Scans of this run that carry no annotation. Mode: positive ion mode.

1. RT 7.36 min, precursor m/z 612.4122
612.417 : 999 / 610.368 : 112 / 609.423 : 186 / 609.350 : 109 / 609.301 : 75 / 604.626 : 69 / 602.418 : 69 / 530.320 : 91 / 517.985 : 64 / 494.727 : 85 / 443.370 : 107 / 430.376 : 91 / 430.299 : 67 / 417.244 : 64 / 416.277 : 80 / 411.346 : 133 / 393.339 : 128 / 389.253 : 72 / 371.231 : 59 / 366.854 : 59 / 353.271 : 69 / 345.304 : 83 / 338.971 : 75 / 337.113 : 125 / 306.870 : 72 / 279.210 : 72 / 257.196 : 67 / 252.989 : 75 / 231.067 : 83 / 186.909 : 91 / 181.062 : 67 / 175.137 : 120 / 173.135 : 67 / 149.132 : 61 / 118.094 : 59 / 107.082 : 59

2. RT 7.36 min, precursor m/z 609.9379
607.415 : 906 / 607.325 : 581 / 607.249 : 558 / 593.446 : 511 / 566.333 : 859 / 562.854 : 743 / 553.701 : 627 / 497.307 : 534 / 489.323 : 604 / 488.376 : 627 / 488.325 : 581 / 477.315 : 488 / 447.439 : 465 / 426.350 : 743 / 413.365 : 859 / 409.273 : 581 / 393.357 : 767 / 365.146 : 767 / 353.149 : 511 / 349.270 : 651 / 337.101 : 999 / 311.303 : 813 / 302.885 : 581 / 283.180 : 697 / 279.234 : 859 / 272.026 : 604 / 266.172 : 488 / 261.256 : 767 / 261.216 : 581 / 247.938 : 534 / 240.189 : 488 / 236.877 : 465 / 204.922 : 511 / 200.949 : 859 / 107.084 : 534 / 102.084 : 534

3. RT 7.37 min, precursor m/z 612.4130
612.417 : 999 / 610.464 : 30 / 610.345 : 30 / 609.446 : 40 / 609.334 : 41 / 606.148 : 25 / 593.400 : 49 / 591.424 : 25 / 557.514 : 25 / 557.470 : 24 / 545.360 : 23 / 513.317 : 26 / 466.376 : 24 / 411.362 : 28 / 402.185 : 25 / 387.134 : 28 / 352.911 : 45 / 344.189 : 31 / 342.858 : 28 / 341.053 : 27 / 337.122 : 27 / 336.929 : 24 / 317.194 : 25 / 311.211 : 24 / 302.217 : 23 / 279.238 : 26 / 244.168 : 23 / 215.145 : 51 / 201.956 : 37 / 186.905 : 26 / 184.892 : 28 / 175.142 : 44 / 160.122 : 24 / 159.116 : 24 / 117.091 : 38 / 90.977 : 33

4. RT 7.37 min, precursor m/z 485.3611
483.371 : 999 / 483.312 : 541 / 482.369 : 416 / 465.373 : 264 / 419.958 : 430 / 405.355 : 458 / 359.219 : 236 / 346.869 : 278 / 294.868 : 236 / 287.194 : 333 / 264.278 : 278 / 231.160 : 569 / 226.124 : 264 / 216.926 : 375 / 199.113 : 416 / 176.059 : 361 / 164.932 : 264 / 161.018 : 264 / 137.130 : 541 / 129.053 : 291

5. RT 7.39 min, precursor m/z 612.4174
612.414 : 999 / 610.599 : 26 / 610.376 : 44 / 610.065 : 25 / 609.938 : 30 / 609.418 : 50 / 601.931 : 27 / 591.866 : 22 / 581.699 : 27 / 575.380 : 21 / 557.370 : 22 / 552.424 : 22 / 523.931 : 22 / 516.807 : 25 / 478.835 : 21 / 472.397 : 21 / 411.355 : 28 / 389.255 : 24 / 389.135 : 20 / 316.208 : 24 / 302.209 : 23 / 283.264 : 43 / 274.896 : 27 / 272.154 : 26 / 169.020 : 29 / 149.025 : 20 / 117.090 : 70 / 115.075 : 26 / 95.084 : 22 / 81.032 : 38

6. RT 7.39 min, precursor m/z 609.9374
609.940 : 632 / 607.184 : 441 / 601.434 : 323 / 591.447 : 382 / 539.372 : 338 / 485.833 : 338 / 439.264 : 397 / 430.277 : 353 / 429.282 : 544 / 391.225 : 353 / 342.985 : 353 / 336.934 : 353 / 331.201 : 338 / 302.210 : 397 / 293.171 : 397 / 251.131 : 382 / 243.940 : 705 / 241.217 : 426 / 233.194 : 455 / 227.129 : 485 / 215.130 : 999 / 191.055 : 411 / 175.132 : 544 / 170.060 : 382 / 149.090 : 441 / 149.061 : 367 / 148.000 : 411 / 137.022 : 529 / 135.073 : 411 / 128.060 : 353 / 109.101 : 353 / 99.078 : 323

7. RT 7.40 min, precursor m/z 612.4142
612.415 : 999 / 610.450 : 28 / 610.363 : 15 / 610.338 : 16 / 609.948 : 25 / 609.406 : 31 / 601.432 : 22 / 581.340 : 25 / 496.495 : 15 / 495.337 : 15 / 490.239 : 15 / 431.148 : 14 / 383.301 : 19 / 296.920 : 15 / 296.226 : 15 / 273.185 : 39 / 255.231 : 16 / 215.118 : 16 / 203.073 : 14 / 190.986 : 21 / 186.124 : 26 / 117.086 : 36 / 112.086 : 15 / 101.070 : 15 / 87.036 : 15 / 81.027 : 16

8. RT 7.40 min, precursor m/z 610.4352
608.469 : 794 / 608.349 : 999 / 607.457 : 547 / 607.398 : 602 / 602.404 : 438 / 590.460 : 356 / 571.459 : 465 / 545.370 : 383 / 543.131 : 356 / 487.330 : 588 / 453.335 : 356 / 425.295 : 342 / 414.345 : 383 / 365.146 : 452 / 364.107 : 383 / 333.226 : 424 / 306.852 : 383 / 247.875 : 356 / 233.063 : 410 / 186.916 : 588 / 186.124 : 944 / 175.131 : 342 / 162.098 : 438 / 117.089 : 903 / 80.949 : 356 / 77.084 : 370

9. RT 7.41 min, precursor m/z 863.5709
863.572 : 999 / 861.589 : 175 / 861.532 : 110 / 859.593 : 85 / 820.082 : 55 / 818.576 : 77 / 817.551 : 57 / 793.925 : 55 / 751.820 : 60 / 751.276 : 60 / 735.467 : 63 / 697.859 : 66 / 633.342 : 71 / 592.395 : 85 / 549.214 : 77 / 546.387 : 77 / 539.337 : 55 / 523.283 : 68 / 521.362 : 90 / 511.271 : 63 / 482.800 : 57 / 457.030 : 93 / 423.307 : 90 / 416.312 : 71 / 365.268 : 68 / 297.232 : 57 / 289.137 : 77 / 268.964 : 57 / 229.055 : 55 / 215.128 : 63 / 189.085 : 82 / 168.009 : 82 / 166.130 : 79 / 164.933 : 85 / 158.961 : 104 / 142.960 : 79

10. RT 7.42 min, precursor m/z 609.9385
609.936 : 949 / 607.420 : 966 / 600.108 : 516 / 567.336 : 516 / 562.301 : 400 / 545.248 : 466 / 539.362 : 450 / 503.347 : 533 / 503.306 : 500 / 443.291 : 599 / 433.371 : 433 / 433.245 : 450 / 391.231 : 416 / 371.008 : 699 / 358.877 : 833 / 357.244 : 549 / 347.215 : 433 / 343.212 : 383 / 336.926 : 500 / 310.224 : 383 / 268.958 : 400 / 253.193 : 383 / 244.170 : 416 / 240.182 : 450 / 227.128 : 633 / 226.951 : 633 / 215.145 : 999 / 200.951 : 400 / 198.052 : 500 / 186.112 : 500 / 175.136 : 949 / 117.089 : 483 / 112.049 : 450 / 111.116 : 416

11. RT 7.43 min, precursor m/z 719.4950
719.495 : 999 / 717.877 : 44 / 717.523 : 50 / 717.462 : 71 / 717.308 : 46 / 716.490 : 119 / 715.535 : 96 / 700.553 : 75 / 700.185 : 44 / 677.329 : 75 / 658.391 : 44 / 595.834 : 48 / 565.363 : 42 / 565.016 : 63 / 546.247 : 50 / 519.399 : 48 / 503.332 : 59 / 467.304 : 44 / 438.296 : 98 / 423.238 : 75 / 419.220 : 42 / 378.818 : 48 / 351.219 : 44 / 338.104 : 42 / 337.103 : 73 / 327.186 : 50 / 284.258 : 54 / 244.986 : 63 / 229.159 : 52 / 227.955 : 71 / 226.948 : 42 / 226.891 : 42 / 177.012 : 54 / 162.021 : 44 / 128.951 : 42 / 89.060 : 56

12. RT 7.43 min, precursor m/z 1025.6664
1025.663 : 999 / 1023.720 : 63 / 1022.713 : 82 / 1022.482 : 60 / 1021.664 : 71 / 990.872 : 57 / 979.651 : 74 / 965.651 : 77 / 934.668 : 57 / 919.967 : 71 / 899.948 : 68 / 863.589 : 79 / 662.135 : 66 / 648.916 : 66 / 626.271 : 79 / 591.335 : 63 / 547.405 : 66 / 522.385 : 90 / 479.109 : 57 / 476.182 : 60 / 466.212 : 57 / 423.313 : 57 / 389.115 : 55 / 351.962 : 57 / 330.133 : 68 / 319.214 : 66 / 314.854 : 60 / 294.940 : 63 / 254.900 : 77 / 242.924 : 68 / 241.028 : 79 / 226.947 : 131 / 200.954 : 63 / 184.008 : 57 / 128.958 : 101 / 99.106 : 74

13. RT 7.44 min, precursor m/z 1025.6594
1025.660 : 999 / 1023.691 : 29 / 1021.700 : 38 / 1021.623 : 34 / 1008.111 : 45 / 982.696 : 34 / 980.152 : 30 / 979.657 : 75 / 816.988 : 25 / 750.213 : 38 / 719.847 : 30 / 719.359 : 25 / 715.701 : 35 / 713.121 : 29 / 703.504 : 27 / 678.957 : 26 / 608.874 : 32 / 574.927 : 29 / 572.814 : 25 / 511.828 : 29 / 498.975 : 26 / 430.917 : 41 / 421.317 : 35 / 415.233 : 40 / 381.178 : 35 / 379.145 : 29 / 378.864 : 26 / 365.142 : 33 / 337.095 : 65 / 327.215 : 33 / 241.112 : 32 / 239.099 : 29 / 238.925 : 30 / 223.949 : 30 / 216.920 : 26 / 87.044 : 39

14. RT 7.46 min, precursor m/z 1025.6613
1025.665 : 999 / 1023.712 : 21 / 1022.713 : 33 / 1022.617 : 28 / 1021.675 : 66 / 1005.246 : 31 / 1003.310 : 21 / 979.654 : 34 / 978.806 : 38 / 964.968 : 21 / 962.777 : 35 / 922.610 : 21 / 842.971 : 29 / 794.739 : 20 / 781.505 : 25 / 741.724 : 39 / 709.826 : 20 / 661.393 : 21 / 626.836 : 24 / 606.795 : 23 / 505.024 : 23 / 501.349 : 20 / 488.866 : 23 / 427.321 : 21 / 425.332 : 21 / 372.161 : 21 / 356.844 : 23 / 271.098 : 29 / 262.175 : 23 / 243.149 : 21 / 234.929 : 29 / 206.954 : 26 / 203.128 : 20 / 165.090 : 21 / 156.990 : 26 / 87.043 : 53

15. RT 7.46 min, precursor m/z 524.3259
524.321 : 999 / 522.602 : 125 / 522.392 : 49 / 521.322 : 75 / 507.243 : 54 / 501.330 : 49 / 500.354 : 54 / 484.303 : 45 / 484.047 : 42 / 480.337 : 59 / 469.286 : 57 / 459.292 : 42 / 453.952 : 49 / 435.256 : 94 / 421.388 : 54 / 413.300 : 66 / 388.242 : 52 / 374.144 : 57 / 326.195 : 49 / 319.892 : 68 / 319.180 : 64 / 319.157 : 64 / 303.195 : 47 / 299.137 : 52 / 296.333 : 45 / 258.279 : 47 / 251.077 : 57 / 221.038 : 47 / 193.126 : 45 / 187.146 : 82 / 187.056 : 66 / 154.999 : 57 / 140.067 : 64 / 126.057 : 42 / 121.107 : 82 / 109.098 : 47

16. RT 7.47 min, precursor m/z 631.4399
631.439 : 999 / 629.475 : 55 / 629.410 : 67 / 629.328 : 34 / 628.222 : 31 / 627.432 : 28 / 598.600 : 27 / 598.409 : 51 / 509.359 : 27 / 468.442 : 29 / 425.313 : 24 / 411.355 : 36 / 403.237 : 37 / 365.132 : 34 / 343.190 : 36 / 338.118 : 28 / 337.111 : 98 / 321.195 : 30 / 307.257 : 31 / 306.907 : 23 / 305.169 : 45 / 291.105 : 24 / 288.926 : 27 / 283.259 : 28 / 278.859 : 36 / 275.207 : 30 / 260.925 : 29 / 259.119 : 32 / 242.268 : 34 / 226.955 : 90 / 186.907 : 33 / 186.112 : 32 / 166.130 : 36 / 158.964 : 52 / 137.098 : 23 / 80.939 : 32

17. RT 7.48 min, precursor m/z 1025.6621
1025.659 : 999 / 1024.101 : 30 / 1022.707 : 31 / 1021.702 : 91 / 1012.981 : 35 / 993.887 : 44 / 989.462 : 31 / 979.660 : 94 / 965.944 : 41 / 934.870 : 33 / 921.605 : 38 / 826.554 : 47 / 734.268 : 31 / 685.550 : 28 / 682.493 : 41 / 666.791 : 44 / 641.866 : 55 / 632.399 : 42 / 526.862 : 35 / 525.852 : 44 / 475.322 : 28 / 473.277 : 57 / 448.872 : 35 / 430.257 : 30 / 369.186 : 33 / 291.216 : 39 / 269.145 : 28 / 260.044 : 32 / 244.877 : 42 / 226.951 : 125 / 226.115 : 33 / 221.075 : 31 / 194.102 : 35 / 141.088 : 37 / 135.079 : 28 / 87.048 : 28

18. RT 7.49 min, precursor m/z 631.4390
631.441 : 999 / 629.474 : 225 / 629.396 : 243 / 629.314 : 104 / 628.449 : 108 / 628.408 : 135 / 616.517 : 87 / 615.343 : 76 / 591.386 : 87 / 589.352 : 90 / 582.025 : 111 / 543.483 : 73 / 524.426 : 94 / 511.335 : 73 / 498.359 : 76 / 496.236 : 83 / 480.359 : 132 / 435.258 : 87 / 419.230 : 73 / 411.356 : 80 / 302.199 : 118 / 267.195 : 76 / 261.110 : 87 / 226.955 : 76 / 213.167 : 80 / 195.142 : 83 / 195.094 : 76 / 185.132 : 90 / 181.122 : 76 / 171.096 : 87 / 149.061 : 80 / 147.009 : 87 / 140.109 : 76 / 101.073 : 111 / 89.056 : 76 / 80.949 : 76

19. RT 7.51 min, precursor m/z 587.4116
587.410 : 999 / 585.427 : 450 / 585.344 : 60 / 585.265 : 72 / 584.366 : 157 / 583.925 : 85 / 563.368 : 72 / 506.289 : 57 / 498.858 : 60 / 496.254 : 57 / 490.355 : 51 / 488.309 : 54 / 472.406 : 81 / 455.270 : 63 / 448.815 : 54 / 445.278 : 72 / 441.320 : 57 / 429.362 : 66 / 424.288 : 112 / 413.362 : 63 / 393.204 : 51 / 389.334 : 57 / 380.314 : 66 / 366.135 : 54 / 331.043 : 112 / 329.136 : 124 / 322.885 : 63 / 309.216 : 81 / 264.935 : 115 / 262.146 : 51 / 185.102 : 66 / 164.934 : 69 / 163.034 : 78 / 129.038 : 69 / 117.089 : 115 / 105.031 : 57

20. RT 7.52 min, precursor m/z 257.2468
257.245 : 999 / 197.125 : 72 / 195.166 : 84 / 173.134 : 66 / 142.159 : 94 / 139.116 : 50 / 130.085 : 109 / 125.097 : 53 / 124.128 : 122 / 121.105 : 112 / 121.083 : 53 / 107.085 : 72 / 95.083 : 53 / 89.057 : 81 / 87.045 : 66 / 75.044 : 62

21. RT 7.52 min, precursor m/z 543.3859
543.385 : 999 / 541.404 : 44 / 540.370 : 39 / 540.322 : 21 / 530.730 : 29 / 510.848 : 19 / 503.282 : 21 / 501.366 : 27 / 489.268 : 19 / 475.312 : 26 / 472.329 : 24 / 455.350 : 21 / 399.241 : 21 / 382.203 : 19 / 381.913 : 38 / 375.107 : 19 / 369.235 : 21 / 365.147 : 32 / 336.926 : 42 / 333.150 : 27 / 291.217 : 22 / 276.173 : 23 / 255.224 : 38 / 240.064 : 25 / 233.066 : 24 / 202.992 : 18 / 201.126 : 39 / 200.904 : 23 / 199.110 : 19 / 177.056 : 25 / 169.989 : 39 / 142.939 : 33 / 130.116 : 23 / 127.112 : 38 / 91.057 : 23 / 87.044 : 23

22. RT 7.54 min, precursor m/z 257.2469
257.243 : 999 / 240.272 : 72 / 238.219 : 57 / 205.180 : 48 / 181.165 : 48 / 164.929 : 81 / 163.134 : 66 / 159.139 : 114 / 144.106 : 54 / 122.090 : 54 / 113.131 : 63 / 111.079 : 60 / 108.089 : 72 / 103.074 : 51 / 99.117 : 66 / 83.085 : 108

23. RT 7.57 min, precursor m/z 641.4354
641.435 : 999 / 639.802 : 23 / 639.456 : 106 / 639.413 : 37 / 639.321 : 24 / 639.257 : 21 / 638.989 : 35 / 638.905 : 23 / 606.907 : 21 / 604.368 : 26 / 543.362 : 31 / 524.304 : 27 / 506.294 : 27 / 471.349 : 37 / 455.017 : 32 / 441.331 : 23 / 392.951 : 20 / 338.112 : 22 / 337.116 : 50 / 331.734 : 24 / 325.196 : 44 / 300.996 : 21 / 295.149 : 36 / 283.263 : 27 / 273.175 : 23 / 271.151 : 25 / 232.837 : 22 / 229.187 : 26 / 186.115 : 34 / 177.018 : 23 / 175.130 : 58 / 164.926 : 77 / 137.136 : 31 / 101.062 : 24

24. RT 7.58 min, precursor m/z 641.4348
641.437 : 999 / 639.623 : 15 / 639.474 : 44 / 639.314 : 21 / 638.973 : 40 / 638.608 : 22 / 638.478 : 19 / 638.410 : 25 / 630.900 : 15 / 630.450 : 28 / 604.851 : 17 / 599.019 : 17 / 545.180 : 15 / 527.853 : 19 / 409.345 : 18 / 370.880 : 14 / 358.219 : 15 / 336.985 : 18 / 333.282 : 17 / 331.220 : 17 / 305.158 : 19 / 301.213 : 17 / 274.061 : 16 / 254.884 : 15 / 225.166 : 14 / 215.143 : 19 / 197.130 : 17 / 187.151 : 14 / 186.119 : 27 / 175.134 : 21 / 174.100 : 14 / 164.931 : 16 / 163.145 : 18 / 161.096 : 17 / 101.099 : 19

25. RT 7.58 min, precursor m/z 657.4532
657.459 : 999 / 655.469 : 82 / 655.420 : 31 / 655.052 : 34 / 654.876 : 34 / 654.434 : 68 / 654.381 : 31 / 650.510 : 33 / 622.593 : 36 / 613.091 : 34 / 612.705 : 34 / 609.004 : 33 / 607.441 : 29 / 574.331 : 34 / 559.347 : 36 / 557.373 : 43 / 556.418 : 29 / 521.310 : 31 / 501.314 : 40 / 495.105 : 54 / 472.888 : 33 / 464.286 : 43 / 430.924 : 29 / 345.145 : 34 / 337.012 : 42 / 331.011 : 34 / 326.815 : 29 / 282.251 : 28 / 240.968 : 34 / 233.991 : 28 / 231.058 : 45 / 226.952 : 33 / 186.912 : 37 / 128.950 : 29 / 107.049 : 31 / 81.068 : 34

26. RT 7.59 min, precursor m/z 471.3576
471.363 : 999 / 469.334 : 97 / 453.337 : 125 / 441.337 : 39 / 437.342 : 39 / 425.336 : 39 / 423.327 : 39 / 408.324 : 63 / 363.061 : 47 / 358.237 : 43 / 357.290 : 65 / 352.240 : 56 / 343.233 : 50 / 336.935 : 47 / 332.829 : 39 / 320.206 : 60 / 304.921 : 47 / 302.869 : 50 / 277.094 : 52 / 257.186 : 67 / 244.181 : 88 / 237.186 : 45 / 237.161 : 41 / 232.215 : 45 / 217.185 : 47 / 207.141 : 45 / 205.137 : 76 / 192.188 : 39 / 186.903 : 52 / 181.125 : 69 / 161.134 : 41 / 161.091 : 43 / 143.071 : 60 / 135.121 : 69 / 134.105 : 60 / 109.099 : 58

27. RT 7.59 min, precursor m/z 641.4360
641.435 : 999 / 639.620 : 16 / 639.513 : 13 / 639.455 : 42 / 639.265 : 26 / 638.959 : 44 / 610.068 : 19 / 607.411 : 19 / 606.390 : 17 / 602.985 : 14 / 589.754 : 13 / 583.143 : 13 / 568.297 : 18 / 565.707 : 27 / 526.841 : 18 / 518.321 : 13 / 337.097 : 25 / 325.191 : 19 / 305.156 : 14 / 289.096 : 13 / 284.125 : 14 / 254.892 : 14 / 244.167 : 71 / 242.929 : 22 / 233.180 : 25 / 215.143 : 38 / 186.127 : 16 / 184.099 : 14 / 175.132 : 26 / 97.060 : 15

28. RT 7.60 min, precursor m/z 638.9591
638.960 : 584 / 637.397 : 595 / 636.435 : 326 / 624.116 : 303 / 621.388 : 292 / 620.023 : 359 / 606.416 : 314 / 582.683 : 382 / 557.257 : 348 / 519.264 : 303 / 440.901 : 292 / 438.194 : 292 / 345.063 : 337 / 337.106 : 651 / 329.191 : 326 / 320.869 : 326 / 313.207 : 281 / 310.279 : 314 / 309.278 : 864 / 302.704 : 449 / 294.940 : 326 / 293.079 : 517 / 254.891 : 573 / 249.035 : 539 / 244.167 : 719 / 226.964 : 640 / 222.977 : 337 / 186.125 : 999 / 175.127 : 337 / 147.113 : 359 / 128.954 : 337 / 113.097 : 281

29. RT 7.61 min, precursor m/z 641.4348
641.437 : 999 / 639.466 : 16 / 639.414 : 17 / 638.961 : 43 / 632.518 : 11 / 630.471 : 15 / 606.388 : 11 / 603.414 : 12 / 581.928 : 13 / 540.984 : 14 / 538.610 : 11 / 490.817 : 13 / 389.251 : 12 / 372.836 : 12 / 360.255 : 11 / 339.258 : 14 / 325.192 : 13 / 305.172 : 13 / 302.205 : 13 / 283.248 : 12 / 273.187 : 14 / 244.167 : 12 / 233.173 : 14 / 215.145 : 29 / 189.164 : 12 / 186.128 : 50 / 175.954 : 11 / 175.129 : 29 / 157.083 : 11 / 150.997 : 13 / 133.107 : 15 / 120.112 : 16 / 117.090 : 60 / 105.046 : 13 / 101.095 : 11 / 81.034 : 15

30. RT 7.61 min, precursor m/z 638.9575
638.949 : 493 / 636.726 : 584 / 635.478 : 597 / 635.438 : 519 / 635.018 : 389 / 622.421 : 337 / 619.447 : 337 / 605.920 : 389 / 594.998 : 324 / 589.348 : 493 / 559.994 : 350 / 447.285 : 415 / 427.265 : 480 / 367.312 : 402 / 361.264 : 519 / 340.738 : 337 / 337.102 : 999 / 313.202 : 415 / 311.292 : 285 / 302.710 : 441 / 281.217 : 324 / 234.176 : 337 / 226.955 : 700 / 215.168 : 389 / 215.141 : 649 / 186.119 : 311 / 164.929 : 376 / 117.091 : 649 / 102.955 : 376 / 90.978 : 298

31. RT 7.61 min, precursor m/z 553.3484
553.346 : 999 / 551.629 : 147 / 551.594 : 88 / 551.367 : 166 / 551.309 : 190 / 550.868 : 67 / 550.618 : 166 / 533.425 : 94 / 530.304 : 121 / 527.993 : 131 / 520.825 : 70 / 518.862 : 102 / 515.368 : 54 / 497.346 : 62 / 421.910 : 64 / 403.016 : 59 / 337.104 : 121 / 313.194 : 67 / 308.963 : 126 / 306.938 : 56 / 299.888 : 80 / 298.340 : 64 / 242.286 : 75 / 239.134 : 67 / 231.079 : 75 / 226.952 : 150 / 217.097 : 134 / 163.154 : 96 / 129.056 : 56 / 128.953 : 72 / 117.050 : 54 / 105.033 : 54 / 88.047 : 70 / 87.042 : 80 / 81.031 : 56 / 80.054 : 80

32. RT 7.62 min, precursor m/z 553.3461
553.344 : 999 / 551.645 : 78 / 551.580 : 43 / 551.379 : 56 / 551.347 : 52 / 551.299 : 34 / 550.625 : 175 / 550.375 : 29 / 529.858 : 41 / 528.195 : 33 / 526.796 : 32 / 501.330 : 46 / 497.397 : 42 / 488.301 : 35 / 487.375 : 38 / 485.331 : 43 / 469.838 : 38 / 362.912 : 65 / 359.027 : 35 / 351.142 : 32 / 264.882 : 30 / 233.184 : 35 / 229.154 : 41 / 226.955 : 41 / 203.124 : 37 / 188.109 : 33 / 184.890 : 35 / 135.002 : 30 / 123.115 : 41 / 118.962 : 32 / 109.104 : 30 / 99.077 : 35 / 87.043 : 56

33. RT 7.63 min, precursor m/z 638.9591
637.404 : 540 / 635.452 : 352 / 623.313 : 505 / 622.440 : 352 / 618.465 : 341 / 614.710 : 270 / 448.301 : 329 / 418.292 : 505 / 367.303 : 259 / 337.102 : 999 / 325.198 : 470 / 291.216 : 352 / 273.165 : 282 / 271.149 : 329 / 186.889 : 388 / 186.123 : 482 / 181.181 : 306 / 175.136 : 576 / 158.967 : 294 / 119.096 : 352 / 118.094 : 270 / 117.088 : 905 / 101.099 : 259

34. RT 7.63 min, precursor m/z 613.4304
613.427 : 999 / 611.431 : 114 / 611.399 : 193 / 610.993 : 63 / 610.676 : 98 / 610.398 : 209 / 610.355 : 133 / 610.298 : 85 / 606.747 : 82 / 606.410 : 123 / 565.195 : 85 / 549.265 : 70 / 539.351 : 70 / 523.330 : 95 / 475.074 : 63 / 471.358 : 76 / 437.336 : 70 / 431.176 : 76 / 406.945 : 101 / 340.109 : 70 / 330.317 : 76 / 328.226 : 145 / 327.226 : 60 / 281.692 : 66 / 273.065 : 82 / 233.081 : 70 / 226.948 : 85 / 203.121 : 73 / 181.106 : 133 / 174.906 : 66 / 167.068 : 63 / 142.952 : 107 / 136.006 : 66 / 133.100 : 63 / 130.096 : 79 / 113.135 : 79

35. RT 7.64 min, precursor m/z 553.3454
553.346 : 999 / 551.829 : 38 / 551.626 : 61 / 551.432 : 36 / 551.382 : 55 / 551.313 : 235 / 551.247 : 36 / 550.900 : 38 / 550.617 : 103 / 536.989 : 44 / 530.345 : 95 / 518.352 : 54 / 516.329 : 45 / 487.358 : 52 / 473.283 : 47 / 453.360 : 41 / 450.432 : 44 / 399.312 : 45 / 337.079 : 57 / 330.975 : 44 / 329.192 : 41 / 324.847 : 38 / 319.201 : 38 / 298.354 : 38 / 298.326 : 34 / 286.874 : 39 / 283.274 : 44 / 237.157 : 36 / 217.094 : 34 / 216.920 : 35 / 200.121 : 41 / 198.114 : 36 / 149.138 : 51 / 87.043 : 169

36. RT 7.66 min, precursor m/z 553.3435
553.347 : 999 / 551.652 : 58 / 551.346 : 111 / 551.316 : 115 / 550.849 : 41 / 550.630 : 290 / 549.787 : 54 / 546.476 : 43 / 543.385 : 45 / 530.342 : 48 / 524.323 : 58 / 522.285 : 85 / 521.375 : 43 / 512.334 : 45 / 491.346 : 45 / 489.003 : 58 / 488.344 : 50 / 487.346 : 52 / 433.947 : 48 / 384.207 : 41 / 366.140 : 58 / 357.180 : 65 / 349.193 : 41 / 298.343 : 39 / 243.120 : 41 / 241.104 : 63 / 239.083 : 50 / 229.140 : 128 / 184.067 : 41 / 179.145 : 43 / 99.086 : 87 / 87.044 : 97

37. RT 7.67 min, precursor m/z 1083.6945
1083.702 : 999 / 1081.637 : 46 / 1080.667 : 70 / 1079.772 : 54 / 1079.727 : 70 / 1065.852 : 43 / 1039.137 : 54 / 1037.697 : 85 / 929.678 : 62 / 888.556 : 79 / 846.026 : 43 / 805.523 : 60 / 672.419 : 46 / 625.391 : 54 / 559.458 : 54 / 517.339 : 46 / 498.843 : 46 / 463.206 : 54 / 432.905 : 52 / 431.120 : 52 / 421.334 : 48 / 347.996 : 52 / 345.105 : 46 / 333.911 : 46 / 315.092 : 48 / 294.940 : 46 / 264.930 : 68 / 263.019 : 54 / 259.951 : 83 / 245.180 : 66 / 226.954 : 81 / 226.924 : 58 / 200.957 : 62 / 140.066 : 46 / 132.985 : 58 / 87.043 : 62

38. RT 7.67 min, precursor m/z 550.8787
536.988 : 811 / 524.785 : 749 / 518.345 : 791 / 481.262 : 562 / 451.263 : 478 / 449.251 : 624 / 439.146 : 624 / 429.224 : 478 / 371.232 : 687 / 337.089 : 562 / 323.156 : 562 / 296.961 : 749 / 287.186 : 603 / 252.876 : 500 / 237.956 : 583 / 233.168 : 603 / 231.163 : 645 / 223.143 : 624 / 213.102 : 583 / 200.906 : 500 / 195.138 : 562 / 189.155 : 687 / 184.886 : 458 / 164.924 : 416 / 145.102 : 541 / 140.060 : 458 / 90.975 : 520 / 88.048 : 728 / 87.046 : 999

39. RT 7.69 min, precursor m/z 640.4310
640.424 : 999 / 638.507 : 345 / 638.415 : 188 / 637.472 : 183 / 637.369 : 204 / 612.668 : 110 / 517.328 : 115 / 502.901 : 131 / 493.305 : 115 / 487.344 : 183 / 481.257 : 125 / 469.299 : 115 / 447.291 : 157 / 443.284 : 131 / 365.150 : 199 / 362.938 : 178 / 337.112 : 110 / 311.287 : 115 / 305.155 : 261 / 283.266 : 199 / 276.948 : 110 / 254.902 : 131 / 226.950 : 214 / 226.138 : 199 / 213.166 : 131 / 186.916 : 115 / 175.088 : 131 / 158.946 : 136 / 157.122 : 115 / 151.071 : 120 / 149.093 : 125 / 139.149 : 115 / 128.952 : 131 / 123.115 : 125 / 117.089 : 141 / 82.943 : 183

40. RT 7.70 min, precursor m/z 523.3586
523.354 : 999 / 521.385 : 133 / 521.321 : 72 / 520.979 : 33 / 520.465 : 36 / 520.357 : 33 / 503.387 : 33 / 502.238 : 35 / 500.255 : 30 / 488.837 : 39 / 488.320 : 38 / 481.293 : 26 / 468.884 : 30 / 453.367 : 31 / 408.844 : 44 / 389.868 : 31 / 389.300 : 36 / 322.880 : 53 / 321.854 : 28 / 320.865 : 41 / 316.890 : 56 / 262.948 : 44 / 254.901 : 48 / 216.922 : 36 / 204.922 : 39 / 195.142 : 48 / 193.122 : 51 / 184.890 : 46 / 166.926 : 39 / 155.178 : 33 / 144.105 : 43 / 139.070 : 36 / 131.000 : 44 / 80.951 : 33 / 80.929 : 30

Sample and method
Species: Homo sapiens
Acquired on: maXis
Study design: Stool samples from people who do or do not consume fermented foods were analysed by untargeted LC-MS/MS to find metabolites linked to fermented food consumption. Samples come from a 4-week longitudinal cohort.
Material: feces
Data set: Danone fermentation study
